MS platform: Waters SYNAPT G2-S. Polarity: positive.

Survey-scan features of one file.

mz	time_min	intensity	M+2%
592.2515	4.09	1.7e3	-
395.0497	4.09	1.5e3	-
540.3653	4.09	1.4e3	-
728.0925	4.09	1.4e3	-
692.1513	4.09	1.3e3	-
282.2784	4.09	1.2e3	-
845.6951	4.09	1.1e3	-
613.1874	4.09	1.1e3	-
636.1906	4.09	1.0e3	-
534.3896	4.09	8.7e2	-
521.2747	4.17	5.3e3	-
586.3223	4.17	4.0e3	-
572.3704	4.17	3.0e3	-
166.0728	4.17	3.0e3	-
538.2355	4.17	2.9e3	-
552.2779	4.17	2.3e3	-
534.2607	4.17	2.1e3	-
534.3273	4.17	2.1e3	-
445.2345	4.17	1.7e3	-
112.0507	4.17	1.3e3	-
742.0692	4.17	1.1e3	-
442.3516	4.23	7.3e3	-
413.2647	4.23	5.1e3	-
254.1173	4.23	4.1e3	-
540.2960	4.23	2.6e3	-
444.3647	4.23	1.6e3	-
522.2681	4.23	1.6e3	-
430.2435	4.23	1.6e3	-
277.1937	4.23	1.4e3	-
537.2450	4.31	3.7e3	-
360.2734	4.31	3.1e3	-
395.2551	4.31	2.3e3	-
411.2272	4.31	2.0e3	-
368.1883	4.31	2.0e3	-
575.3533	4.31	2.0e3	-
598.3312	4.31	1.8e3	-
171.1170	4.31	1.7e3	-
241.1949	4.31	1.6e3	-
295.2413	4.31	1.4e3	-
142.0772	4.31	1.4e3	-
314.1449	4.31	1.2e3	-
224.1753	4.31	1.2e3	-
178.0772	4.31	1.2e3	-
666.4293	4.31	1.2e3	-
239.1792	4.31	1.2e3	-
354.1728	4.38	2.4e3	-
228.1461	4.38	1.3e3	-
153.0693	4.38	1.3e3	-
181.1009	4.38	1.2e3	-
382.2030	4.38	1.1e3	-
243.1743	4.38	9.4e2	-
159.0278	4.46	8.4e3	-
690.2821	4.46	4.3e3	-
500.2872	4.46	2.7e3	-
135.0666	4.46	2.5e3	-
198.9674	4.46	2.2e3	-
200.9662	4.46	1.4e3	-
311.0316	4.52	4.0e3	-
779.1480	4.52	3.3e3	60
137.3271	4.52	1.9e3	-
528.2996	4.52	1.2e3	-
137.0276	4.52	1.2e3	-
137.3633	4.52	1.1e3	-
358.2583	4.52	9.8e2	-
119.0859	4.52	7.1e2	-
235.0138	4.58	8.2e3	-
120.0194	4.58	7.5e3	-
634.2528	4.58	3.0e3	-
212.9576	4.58	2.6e3	-
137.1086	4.58	2.6e3	-
137.3002	4.58	2.3e3	-
219.0364	4.58	2.3e3	-
137.2301	4.58	2.0e3	-
409.2805	4.58	1.9e3	-
174.9929	4.58	1.8e3	-
541.2586	4.58	1.7e3	-
137.3308	4.58	1.7e3	-
731.1329	4.58	1.7e3	-
618.2790	4.58	1.7e3	-
181.0097	4.58	1.7e3	-
137.2583	4.58	1.4e3	-
137.1518	4.58	1.2e3	-
309.0480	4.66	6.6e3	-
381.2509	4.66	4.8e3	-
293.0743	4.66	3.7e3	-
271.0920	4.66	2.2e3	-
122.0238	4.66	2.2e3	-
137.3176	4.66	1.9e3	-
137.3466	4.66	1.3e3	-
550.2908	4.66	1.1e3	-
196.9840	4.66	1.1e3	-
519.1760	4.66	8.7e2	-
116.1073	4.72	4.4e3	-
639.2874	4.72	3.9e3	-
175.0017	4.72	2.1e3	-
365.2772	4.72	1.4e3	-
661.2676	4.72	1.2e3	-
430.3877	4.72	8.4e2	-
284.3308	4.80	5.4e3	-
291.0487	4.80	2.5e3	-
